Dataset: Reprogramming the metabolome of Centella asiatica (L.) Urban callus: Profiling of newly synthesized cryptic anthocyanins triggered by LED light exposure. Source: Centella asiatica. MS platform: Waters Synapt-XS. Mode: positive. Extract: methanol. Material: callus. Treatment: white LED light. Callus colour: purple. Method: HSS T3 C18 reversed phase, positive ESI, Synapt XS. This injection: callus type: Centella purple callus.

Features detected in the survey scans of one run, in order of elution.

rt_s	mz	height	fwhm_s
53	344.165	1.8e2	2
53	504.233	3.2e2	1
53	231.079	2.6e2	1
53	211.077	2.6e2	2
53	684.316	2.0e2	2
53	687.231	1.9e2	1
53	173.108	5.0e2	2
53	432.207	4.8e2	2
53	705.250	4.7e2	2
53	282.111	4.3e2	4
53	427.133	3.6e2	2
53	723.253	2.1e2	2
53	181.069	1.9e2	2
54	649.273	4.0e2	2
54	439.175	4.0e2	1
54	885.318	3.2e2	2
54	308.129	2.5e2	2
54	206.107	2.4e2	1
54	280.118	3.8e2	3
54	144.079	2.2e2	1
54	885.337	3.3e2	1
54	187.053	2.7e2	2
54	1047.419	2.4e2	1
54	546.177	2.2e2	2
54	441.144	2.1e2	3
54	206.102	2.1e2	3
54	608.288	1.8e2	2
54	1047.388	3.3e2	2
54	176.135	3.0e2	2
54	441.131	1.9e2	3
54	523.246	4.7e2	2
54	594.275	3.6e2	3
54	638.305	2.5e2	2
54	324.085	2.4e2	1
54	444.162	2.3e2	2
54	288.125	2.2e2	2
54	292.135	2.0e2	2
54	670.169	2.0e2	2
54	651.315	1.8e2	2
55	268.107	5.6e2	2
55	310.139	4.7e2	2
55	610.266	2.4e2	2
55	235.150	3.3e2	1
55	370.203	4.9e2	1
55	255.120	3.6e2	2
55	273.112	1.9e2	2
55	652.288	5.0e2	2
55	723.281	3.3e2	1
55	418.189	2.0e2	4
56	462.223	5.1e2	3
56	335.098	2.2e2	2
56	433.211	4.8e2	2
56	707.282	3.6e2	1
56	272.112	3.1e2	2
56	423.121	2.6e2	3
56	290.122	2.4e2	2
56	828.376	2.2e2	1
56	671.257	2.1e2	1
56	685.306	2.0e2	2
56	487.211	5.6e2	2
56	509.192	4.9e2	1
56	229.089	2.7e2	2
56	263.113	2.3e2	1
56	144.077	2.0e2	1
56	196.100	1.8e2	2
56	307.130	5.3e2	2
56	414.200	3.2e2	1
56	723.247	3.2e2	2
56	867.292	2.5e2	2
56	447.236	2.3e2	2
56	327.146	1.9e2	2
57	404.212	5.7e2	2
57	344.174	2.0e2	3
57	684.319	5.3e2	2
57	168.080	4.3e2	2
57	706.252	3.9e2	2
57	707.261	3.8e2	3
57	259.103	3.5e2	3
57	272.159	3.4e2	2
57	707.294	3.3e2	2
57	689.258	3.2e2	2
57	846.388	1.9e2	2
57	224.133	3.8e2	1
57	489.236	2.8e2	3
57	600.312	2.4e2	2
57	449.219	1.8e2	1
57	418.199	2.6e2	1
57	282.089	2.5e2	1
57	194.067	2.0e2	2
58	174.103	5.7e2	2
58	205.135	5.1e2	2
58	199.090	3.3e2	1
58	190.159	2.9e2	2
58	295.130	2.8e2	2
58	209.074	2.6e2	1
58	273.177	2.6e2	1
58	266.097	2.3e2	2
58	348.165	2.1e2	1
58	345.216	2.0e2	2
58	286.123	2.0e2	2
58	276.149	1.8e2	1
58	169.051	5.4e2	1
58	286.175	4.7e2	1
58	304.136	4.4e2	2
58	454.192	4.2e2	2
58	244.151	3.4e2	3
58	446.195	3.2e2	1
58	425.208	3.0e2	1
58	317.127	2.7e2	1
58	264.076	2.6e2	3
58	225.150	2.0e2	1
58	411.151	1.8e2	1
58	318.158	5.7e2	1
58	217.144	5.7e2	2
58	400.215	5.5e2	1
58	546.251	5.0e2	2
58	231.123	4.6e2	1
58	258.131	4.5e2	2
58	467.124	3.9e2	2
58	190.127	3.4e2	1
58	176.143	3.2e2	2
58	263.109	3.1e2	2
58	192.048	2.7e2	1
58	296.151	2.5e2	1
58	188.120	2.4e2	1
58	332.589	2.3e2	2
58	594.220	2.0e2	1
58	624.330	1.9e2	1
58	472.243	1.9e2	2
58	546.245	5.6e2	2
58	204.155	3.2e2	2
58	162.127	2.4e2	1
59	229.174	4.6e2	3
59	204.151	3.0e2	2
59	195.132	2.8e2	2
59	196.113	2.0e2	2
59	215.159	4.8e2	2
59	282.144	3.6e2	2
59	231.166	2.5e2	2
59	255.183	2.1e2	2
59	172.075	2.4e2	7
59	611.116	2.5e2	3
59	544.193	2.0e2	4
60	241.174	3.5e2	1
60	215.035	2.8e2	2
60	522.243	2.4e2	2
60	216.117	4.7e2	1
60	256.152	4.3e2	2
60	492.221	4.0e2	4
60	203.169	2.9e2	8
60	210.079	2.7e2	4
60	184.091	2.3e2	4
60	544.173	2.2e2	2
60	286.118	1.9e2	6
60	150.071	5.3e2	7
60	164.088	4.0e2	10
60	258.134	2.9e2	2
60	289.122	2.6e2	3
60	526.246	2.5e2	2
60	707.265	1.9e2	1
60	189.149	4.0e2	2
60	482.070	3.0e2	5
60	362.180	2.2e2	2
60	482.091	2.1e2	3
60	404.213	1.9e2	2
61	462.229	3.2e2	3
61	221.046	2.5e2	2
61	367.144	1.9e2	2
61	343.154	3.2e2	11
61	707.278	3.0e2	3
61	482.076	3.5e2	5
61	241.177	3.0e2	3
61	362.127	2.6e2	2
62	723.262	5.1e2	4
62	176.133	3.8e2	2
62	707.295	3.5e2	4
62	362.191	2.4e2	2
62	489.246	2.0e2	2
62	308.118	4.1e2	4
62	433.208	1.9e2	3
63	180.102	3.6e2	3
63	220.052	2.5e2	5
63	221.048	2.2e2	5
63	245.098	2.1e2	2
63	158.095	3.6e2	2
63	247.189	3.5e2	7
63	284.119	3.0e2	3
63	201.070	2.7e2	1
63	198.114	2.5e2	3
63	351.094	1.9e2	2
63	258.127	1.8e2	2
63	260.075	3.9e2	5
63	186.096	2.2e2	2
63	354.317	1.9e2	9
63	289.118	2.7e2	10
63	367.136	2.2e2	2
63	449.205	1.9e2	4
63	326.141	1.9e2	1
63	280.123	2.6e2	6
64	446.232	2.6e2	3
